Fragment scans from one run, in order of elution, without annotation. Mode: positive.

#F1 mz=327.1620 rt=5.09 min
79.056 9
86.112 12
109.102 9
187.038 12
209.103 10
222.953 9
239.074 18
253.094 10
259.098 11
267.273 9
271.099 14
286.108 9
297.113 13
327.158 100

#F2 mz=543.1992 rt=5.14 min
189.055 4
222.053 3
265.093 4
279.065 7
281.078 7
282.081 3
283.043 4
283.097 100
284.099 12
395.974 4
498.500 11
507.503 8
507.999 5
510.003 6

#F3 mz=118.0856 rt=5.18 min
102.948 9
112.134 5
118.085 100

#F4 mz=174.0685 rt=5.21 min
119.051 19
122.018 19
128.032 15
132.003 30
136.029 48
145.023 21
146.046 25
149.981 24
150.014 100
155.048 38
157.993 17
164.031 24
164.056 99
171.046 17

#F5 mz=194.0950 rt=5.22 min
103.053 7
117.064 8
119.050 8
131.052 10
133.063 13
151.073 11
161.042 10
163.031 9
165.058 6
170.044 12
173.193 7
177.099 7
179.077 15
194.096 100

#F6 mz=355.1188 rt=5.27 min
143.052 23
193.050 52
202.024 22
217.051 100
219.178 18
235.060 59
236.072 17
243.104 70
255.103 37
256.108 16
312.913 18
331.058 15
337.108 81
355.116 51

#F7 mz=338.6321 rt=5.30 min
98.974 49
116.985 54
134.995 25
158.014 27
176.023 30
216.114 44
220.094 25
221.107 18
234.094 46
243.095 55
264.106 16
268.111 17
273.108 36
337.105 100

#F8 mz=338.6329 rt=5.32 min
98.975 22
116.984 16
134.996 17
158.015 30
176.023 21
203.087 11
206.100 14
217.120 11
234.093 31
243.095 30
256.084 15
265.091 13
273.109 13
337.106 100

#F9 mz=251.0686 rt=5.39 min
251.069 100

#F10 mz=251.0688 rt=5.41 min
251.069 100

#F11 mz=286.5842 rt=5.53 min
161.034 7
175.041 8
187.042 6
211.076 7
213.055 7
229.087 20
248.056 5
250.069 4
257.067 20
266.071 71
266.318 4
273.074 8
275.078 100
278.085 8

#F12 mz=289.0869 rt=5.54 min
155.085 5
175.040 7
187.039 7
211.075 6
213.059 6
229.086 29
251.067 19
257.067 25
266.072 80
267.078 7
275.077 100
284.084 7
285.045 9
287.086 7

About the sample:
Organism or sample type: Citrus sinensis
Mass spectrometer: maXis 4G
Preparation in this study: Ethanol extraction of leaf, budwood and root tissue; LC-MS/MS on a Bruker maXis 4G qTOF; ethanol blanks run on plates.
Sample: genotype: rootstock Sour Orange; health: Survivor; extract: ethanol; disease rating: 2; setting: orchard grove; material: Roots; strain: Parson Brown scion
Study: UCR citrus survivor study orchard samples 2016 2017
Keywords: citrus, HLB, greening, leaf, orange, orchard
